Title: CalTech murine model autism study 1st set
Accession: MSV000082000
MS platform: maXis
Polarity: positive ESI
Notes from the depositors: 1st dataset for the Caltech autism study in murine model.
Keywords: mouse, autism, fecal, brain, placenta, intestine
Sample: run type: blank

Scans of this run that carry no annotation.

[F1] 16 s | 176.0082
{"masses": [84.9584,104.0150,116.0051,116.0872,116.9798,118.9434,125.0105,127.9942,131.0039,134.9987,137.0044,146.0072,147.0067,149.0236,155.0112,156.9753], "heights": [4,5,16,3,6,4,36,2,4,6,6,100,15,5,8,5]}

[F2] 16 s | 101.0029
{"masses": [84.0801,101.0033], "heights": [10,100]}

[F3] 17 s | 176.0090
{"masses": [81.0170,98.9776,101.0088,102.9663,104.0163,116.0042,116.9843,125.0116,130.9675,134.9974,135.1132,137.0099,137.9968,146.0067,146.9996,155.0124,156.9591], "heights": [2,2,4,2,3,29,3,27,3,2,3,6,3,100,4,6,3]}

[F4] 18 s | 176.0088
{"masses": [87.0423,95.0087,97.9961,116.0067,117.0058,118.0060,125.0090,126.0115,136.9610,137.0045,138.0072,146.0072,146.1918,147.0063,148.0017,153.0051,159.0984,160.0397], "heights": [3,7,3,27,3,5,14,4,5,7,4,100,4,20,4,2,3,3]}

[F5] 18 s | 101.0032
{"masses": [99.0013,101.0034], "heights": [5,100]}

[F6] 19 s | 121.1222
{"masses": [79.0748,84.9497,103.1124,104.1146,121.1216], "heights": [42,7,58,7,100]}

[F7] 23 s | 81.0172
{"masses": [80.0235,80.9922,81.0178], "heights": [38,8,100]}

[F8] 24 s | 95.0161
{"masses": [79.9905,95.0166], "heights": [5,100]}

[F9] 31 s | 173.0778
{"masses": [79.0210,84.9608,94.0651,139.1126,145.9668,150.9682,151.9869,155.1082,156.9730,173.0767], "heights": [58,11,11,10,10,9,12,26,10,100]}

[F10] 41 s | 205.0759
{"masses": [79.0213,84.9571,85.0273,98.9743,102.9703,116.9860,121.0951,122.0899,127.0355,128.0614,129.0503,135.1241,145.0896,161.0872,163.0289,180.9828,181.0385,201.0081], "heights": [16,17,11,16,14,14,13,18,12,12,17,11,18,11,60,22,100,15]}

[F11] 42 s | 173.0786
{"masses": [79.0217,84.9610,96.0498,99.0793,109.0656,109.0994,113.0986,115.0765,125.9858,139.0736,145.0616,145.1233,146.0086,155.0011,155.0690,155.1103,173.0774], "heights": [39,10,14,10,5,11,11,9,13,5,6,9,16,11,11,6,100]}

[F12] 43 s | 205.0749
{"masses": [84.9589,102.9696,116.9861,120.9811,127.0740,129.0539,145.0146,146.9995,162.9800,163.0336,164.0363,179.9758,180.0735,180.9816,181.0012,181.0380,181.9479,195.0549], "heights": [50,12,8,12,10,9,22,8,10,31,14,9,13,18,16,100,12,22]}

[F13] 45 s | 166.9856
{"masses": [79.0591,93.0688,102.9698,105.0305,112.0284,121.9120,124.0395,125.0083,125.0941,137.9972,138.0155,140.0328,146.0085,147.0047], "heights": [10,13,9,7,12,8,8,16,8,13,29,16,100,30]}

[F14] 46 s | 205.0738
{"masses": [98.9722,102.9695,116.9853,120.0176,120.9792,129.0532,140.0820,145.0469,145.9856,146.0058,146.9195,162.0139,162.9967,163.0261,163.1134,180.9842,181.0368,196.0384], "heights": [16,19,16,12,23,11,12,9,16,14,10,13,43,45,11,10,100,12]}

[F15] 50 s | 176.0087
{"masses": [81.0261,107.0020,116.0065,117.0115,125.0100,136.0273,137.0035,137.0454,137.0958,137.9989,146.0067,146.1585,146.1794,147.0095,153.0075,155.0116,157.9606,166.9839], "heights": [2,2,13,2,22,2,4,3,2,3,100,3,2,7,2,3,2,2]}

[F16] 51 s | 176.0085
{"masses": [79.0179,106.9985,115.9791,116.0044,116.9855,117.0963,125.0121,126.0025,134.9982,137.0005,137.1100,138.0052,141.0860,146.0071,146.9581,147.0045,156.9649], "heights": [5,4,5,27,4,3,19,3,3,3,4,8,3,100,2,16,2]}

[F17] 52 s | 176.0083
{"masses": [84.9601,101.0048,108.9960,110.0120,116.0057,117.0029,117.9975,125.0097,133.9930,137.0026,139.9940,146.0065,146.9688,147.0070,147.9569,153.0147,164.0074,167.0218], "heights": [3,3,4,3,44,5,3,36,3,7,5,100,3,21,3,3,3,3]}

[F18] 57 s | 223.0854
{"masses": [84.9621,102.9704,123.0053,137.0065,153.0039,154.9913,162.9738,163.0296,179.1295,180.9579,180.9835,181.0388,198.9943,199.9990,209.0128,213.0147,215.0191,221.1231], "heights": [24,10,11,11,20,15,75,10,13,23,100,32,27,13,10,22,11,15]}

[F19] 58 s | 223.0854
{"masses": [84.9596,95.0825,135.0814,149.0042,162.9745,163.0297,169.0479,180.1094,180.9822,181.0383,182.0386,183.2300,195.0318,195.0551,198.9927,199.0234,205.1415,215.1470], "heights": [35,11,14,15,52,23,13,11,62,11,11,13,12,11,100,11,11,15]}

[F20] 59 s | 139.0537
{"masses": [79.0207,81.0620,121.0042,121.0613,122.0577,126.0043,131.9958,134.9827], "heights": [100,7,7,8,9,7,7,5]}

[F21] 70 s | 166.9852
{"masses": [88.0767,88.1050,89.0575,90.9785,107.0699,116.0059,117.0017,124.9764,130.9640,133.9759,137.0043,138.0098,146.0059,147.0090,149.0436,149.9130,166.9879], "heights": [9,12,14,11,16,24,6,12,10,15,13,10,100,13,14,12,10]}

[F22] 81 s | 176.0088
{"masses": [96.9957,98.9762,100.0776,116.0051,119.0498,119.0866,119.1067,125.0098,126.0067,134.9822,135.0007,136.9828,137.0019,146.0084,147.0023,147.1136,148.0898,154.9982], "heights": [3,11,3,45,3,3,5,25,9,4,7,4,10,100,9,4,2,9]}

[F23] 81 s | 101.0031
{"masses": [100.0217,100.0717,101.0031,101.1665], "heights": [2,11,100,2]}

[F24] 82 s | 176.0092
{"masses": [98.9736,107.0003,116.0046,116.9861,125.0129,134.9961,137.0025,137.1024,137.1367,145.9817,146.0071,146.0324,147.0062,147.0422,148.0543,155.0077,157.1176,158.0130], "heights": [4,6,30,8,9,3,6,7,4,4,100,4,24,3,3,6,5,6]}

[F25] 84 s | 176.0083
{"masses": [98.0620,98.9748,116.0059,116.9896,125.0104,126.0064,132.9562,145.0387,146.0062,147.0034,147.9897,155.0155,158.0051,160.9313], "heights": [5,10,42,3,24,5,3,6,100,4,5,6,5,3]}

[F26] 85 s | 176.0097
{"masses": [83.0500,95.0835,97.0336,98.9757,116.0057,116.9865,117.0029,125.0098,126.0095,134.9986,136.9660,137.0029,141.9978,146.0071,147.0060,149.0312,153.0041,155.0073], "heights": [2,2,3,5,18,6,3,23,2,3,4,5,4,100,7,4,3,6]}

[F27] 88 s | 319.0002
{"masses": [134.9808,162.9732,177.0495,180.9827,181.9876,188.0176,198.9934,199.9966,217.0312,238.1048,239.0918,240.9858,243.0659,258.9907,259.0153,271.1176,283.0276,291.0909], "heights": [8,79,8,91,18,7,100,14,11,10,9,86,8,17,8,8,7,8]}

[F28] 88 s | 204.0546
{"masses": [84.9593,102.9725,107.0863,113.0987,116.9899,128.0361,161.0198,163.0286,163.1335,165.0672,177.0451,180.9833,181.0062,181.0370,187.1285,195.0517,198.9964,199.0533], "heights": [77,18,20,12,12,20,17,34,10,13,10,28,19,100,12,13,32,14]}

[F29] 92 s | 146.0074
{"masses": [84.9598,85.0294,100.9924,116.0056,116.9852,123.9856,123.9976,125.0005,127.0829,129.0728,135.0045,137.0045,146.0083], "heights": [15,5,6,48,4,7,6,12,9,7,4,42,100]}

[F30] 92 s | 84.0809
{"masses": [80.1704,81.7514,84.0815], "heights": [20,5,100]}

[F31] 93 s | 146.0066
{"masses": [84.9589,102.9715,116.0061,116.9990,117.0713,122.0163,125.0112,129.0464,130.8589,135.0207,136.9995,146.0065], "heights": [10,6,49,5,2,4,16,3,5,4,4,100]}

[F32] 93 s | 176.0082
{"masses": [106.9070,107.0022,115.9783,116.0060,117.0037,125.0112,134.0177,137.0054,137.0292,139.8955,142.9867,145.8847,146.0066,147.0053,153.0038,153.0161,153.9958,158.0096], "heights": [4,4,2,34,6,14,4,4,6,2,4,3,100,27,3,4,3,2]}

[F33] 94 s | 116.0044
{"masses": [90.5260,105.4976,106.9635,108.4945,116.0056], "heights": [16,13,11,13,100]}

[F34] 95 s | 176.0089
{"masses": [107.0029,116.0057,119.0531,125.0080,137.0026,146.0072,147.0065,155.0131,176.0125], "heights": [2,19,3,9,11,100,9,6,8]}

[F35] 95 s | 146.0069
{"masses": [84.9600,95.0074,101.9609,102.9658,104.0017,107.0034,116.0053,119.9748,123.9742,123.9928,125.0108,133.0078,133.9970,136.0215,136.9987,137.0298,144.0309,146.0070], "heights": [8,9,6,6,7,7,37,5,12,9,35,8,9,7,12,12,9,100]}

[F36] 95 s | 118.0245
{"masses": [98.9744,115.9970], "heights": [44,100]}

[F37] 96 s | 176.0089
{"masses": [91.0524,104.0149,116.0046,125.0117,126.0051,128.9837,137.0020,137.0229,137.0748,138.0064,145.8891,146.0070,147.0075,147.1047,153.0110,155.0123,156.0086,167.0219], "heights": [2,3,31,14,2,4,5,3,4,3,3,100,17,3,2,9,3,2]}

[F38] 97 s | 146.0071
{"masses": [84.9611,86.0250,89.0569,99.0430,100.0736,116.0054,117.0055,117.0449,123.9896,125.0146,133.0080,136.8739,136.9991,137.0876,137.1424,142.9840,146.0067], "heights": [15,3,4,6,6,30,5,5,17,9,6,3,5,5,8,6,100]}

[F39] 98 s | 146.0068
{"masses": [86.0960,87.9955,116.0046,117.0049,125.0088,126.0003,127.0747,130.9999,137.0040,138.9955,144.0600,146.0065], "heights": [4,6,61,4,39,4,4,4,5,6,4,100]}

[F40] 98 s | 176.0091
{"masses": [81.0656,98.9769,107.0022,116.0057,124.9840,125.0122,126.0110,137.0017,142.9822,143.9980,145.9798,146.0065,147.0040,147.0681,153.9901,155.0112,161.0538,176.0063], "heights": [3,3,3,21,3,17,3,11,3,3,3,100,16,3,3,7,3,3]}

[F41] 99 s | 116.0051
{"masses": [108.4961,116.0037], "heights": [5,100]}

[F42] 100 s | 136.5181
{"masses": [91.0544,107.0008,109.0929,116.0061,118.0046,118.8790,125.0103], "heights": [5,9,7,81,7,10,100]}

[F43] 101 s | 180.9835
{"masses": [79.0092,79.0211,84.9610,94.0658,101.0037,102.0037,102.0947,102.9972,115.9793,119.0133,120.9812,141.0443,141.9603,162.9745,163.0198], "heights": [8,9,16,11,100,42,7,47,11,8,8,9,10,20,4]}

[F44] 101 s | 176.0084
{"masses": [79.0202,97.0341,97.0644,115.8422,116.0059,117.0025,118.0033,119.0478,125.0099,137.0047,146.0065,147.0034,147.0521,155.0131,156.0130,156.9642,167.0242], "heights": [3,2,2,2,17,2,3,5,12,9,100,9,2,11,4,3,2]}

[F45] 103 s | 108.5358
{"masses": [87.0053,105.1375], "heights": [100,100]}

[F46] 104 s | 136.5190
{"masses": [79.0206,107.0009,110.1181,114.0211,116.0064,117.9968,124.0071,125.0113,126.0097,129.0631,131.0035], "heights": [8,12,5,8,60,6,12,100,8,10,11]}

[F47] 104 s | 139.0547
{"masses": [79.0217,95.0100,96.9958,98.9739,105.0073,106.9977,116.0044,116.0400,116.9939,125.0107,126.0096,126.9113,134.9929], "heights": [91,9,7,5,8,8,77,7,7,100,26,4,7]}

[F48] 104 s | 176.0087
{"masses": [116.0045,116.9958,125.0112,126.0119,133.9761,136.9992,137.1037,146.0067,147.0053,153.0067,155.0109,174.0751], "heights": [21,3,15,3,2,3,2,100,9,2,3,2]}

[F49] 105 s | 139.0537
{"masses": [79.0217,80.1000,84.9599,96.9921,106.9995,109.9909,116.0058,117.0040,125.0119,126.0116,128.0159,129.0624], "heights": [100,3,6,8,20,9,73,21,80,10,4,9]}

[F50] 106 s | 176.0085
{"masses": [116.0059,125.0105,134.9942,137.0033,138.0004,146.0071,147.0049,155.0132], "heights": [13,16,2,12,3,100,15,6]}

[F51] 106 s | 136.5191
{"masses": [79.0248,80.0609,97.0007,106.9992,115.0255,116.0068,125.0108], "heights": [25,10,12,11,11,100,79]}

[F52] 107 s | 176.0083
{"masses": [106.9996,116.0061,117.0012,125.0064,137.0067,146.0066,147.0060,155.0159], "heights": [2,12,3,5,6,100,11,6]}

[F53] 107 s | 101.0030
{"masses": [79.0200,79.0735,88.0236,95.0090,97.0299,98.0210,101.0035], "heights": [5,2,17,6,5,4,100]}

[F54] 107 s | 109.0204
{"masses": [77.0016,86.0078,87.0041,91.0559,98.0094,107.0192,109.0225], "heights": [31,32,76,43,35,33,100]}

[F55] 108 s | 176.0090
{"masses": [91.0800,107.0009,116.0061,116.9858,119.0479,125.0094,126.0093,137.0075,146.0072,146.1906,147.0079,155.0103], "heights": [2,5,23,4,5,12,4,7,100,3,13,3]}

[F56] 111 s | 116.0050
{"masses": [108.4936,116.0071], "heights": [23,100]}

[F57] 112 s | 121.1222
{"masses": [79.0238,79.0756,86.0051,86.0462,95.0080,101.0324,103.1135,104.0119,107.0226,107.9751,109.0211,118.0255,121.1227], "heights": [8,85,10,15,32,7,64,10,9,6,25,71,100]}

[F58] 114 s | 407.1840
{"masses": [78.9025,80.0503,99.0650,108.0473,114.0542,126.0551,143.0813,161.0870,163.1083,189.0320,241.1146,288.0977,309.7149,317.9681,359.1390,361.1520,382.7104,407.1795], "heights": [38,53,62,61,41,75,53,69,100,40,38,40,38,39,69,54,39,96]}

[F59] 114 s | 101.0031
{"masses": [79.0186,84.0834,88.0222,97.0304,101.0032], "heights": [15,15,29,33,100]}

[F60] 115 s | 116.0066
{"masses": [88.0785,98.9740,116.0065], "heights": [34,35,100]}

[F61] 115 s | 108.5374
{"masses": [74.9738,79.0208,86.0042,99.0076,104.0152,107.0173], "heights": [24,26,100,38,54,51]}

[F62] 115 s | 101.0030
{"masses": [84.0794,88.0224,95.0147,97.0338,98.0179,101.0034], "heights": [3,16,6,8,8,100]}

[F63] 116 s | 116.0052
{"masses": [90.9399,98.9746,104.0147,106.9987,116.0052], "heights": [7,8,11,8,100]}

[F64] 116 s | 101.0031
{"masses": [84.0779,88.0243,95.0045,97.0058,97.0282,101.0028], "heights": [3,25,4,4,15,100]}

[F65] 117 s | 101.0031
{"masses": [79.0009,84.0816,88.0226,97.0284,97.9888,101.0037], "heights": [6,7,24,54,5,100]}

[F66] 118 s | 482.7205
{"masses": [114.0521,125.0705,126.0538,143.0835,150.0559,161.0937,203.0609,267.9967,271.1472,333.0927,361.1590,400.8424,428.4391,454.3851,467.4760,469.9673,477.1520,482.7189], "heights": [31,28,48,18,20,100,16,17,21,20,18,21,18,18,17,23,16,49]}

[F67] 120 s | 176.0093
{"masses": [97.9970,107.0853,116.0062,121.0982,125.0104,126.0083,126.0608,126.1382,137.0052,137.1353,137.1535,137.9956,145.0519,146.0073,147.0072,150.0126,165.0449], "heights": [3,3,34,3,16,5,2,2,12,3,3,4,3,100,7,2,3]}

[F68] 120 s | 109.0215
{"masses": [79.0551,86.0075,87.0027,95.0080,96.0107,104.0120,105.0192,107.0169,109.0225], "heights": [33,39,78,100,51,19,32,42,37]}

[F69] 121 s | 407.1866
{"masses": [98.0610,114.0547,125.0708,126.0538,143.0814,161.0916,162.0940,163.1072,189.0683,216.0784,293.1353,295.1485,323.1111,341.1303,359.1359,360.1406,361.1496,407.1822], "heights": [11,28,16,35,25,100,17,52,13,13,20,28,14,27,21,11,42,44]}

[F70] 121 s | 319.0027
{"masses": [84.9616,106.0667,123.0266,125.0695,133.0559,160.0430,162.9745,163.1072,180.9834,191.0324,198.9936,201.0683,202.0570,228.1250,240.9877,259.0048,260.0025,297.1716], "heights": [18,14,12,20,14,17,33,41,100,12,67,13,11,20,84,23,11,11]}

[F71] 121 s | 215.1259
{"masses": [123.0802,125.0135,145.9169,146.0095,147.0050,150.9661,155.0082,155.0662,166.0625,172.0776,176.0114,176.0552,177.0575,183.0886,195.0506,195.9912,197.0934,215.1257], "heights": [7,5,14,37,5,5,5,6,5,8,9,7,6,8,8,6,3,100]}

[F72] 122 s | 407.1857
{"masses": [80.0504,98.0592,108.0430,125.0716,126.0540,126.0746,161.0915,163.1077,217.0589,228.0742,293.1376,295.1514,323.1191,341.1239,343.1377,359.1383,361.1574,407.1828], "heights": [10,14,19,28,26,13,100,31,12,16,14,19,10,17,11,25,12,52]}

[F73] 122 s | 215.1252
{"masses": [79.0192,106.9889,116.0054,126.0096,137.0070,146.0059,146.0548,176.0045,182.1070,199.0842,208.9348,215.1251], "heights": [5,6,8,7,9,26,6,9,7,4,5,100]}

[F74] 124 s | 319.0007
{"masses": [84.9592,91.0556,114.0523,161.0896,162.9736,163.1075,164.1088,173.0727,180.9858,181.9825,198.9936,240.9850,241.0420,242.9827,258.9948,275.0260,276.0322,276.1199], "heights": [40,14,22,23,54,38,14,23,100,22,87,54,14,14,26,21,18,16]}
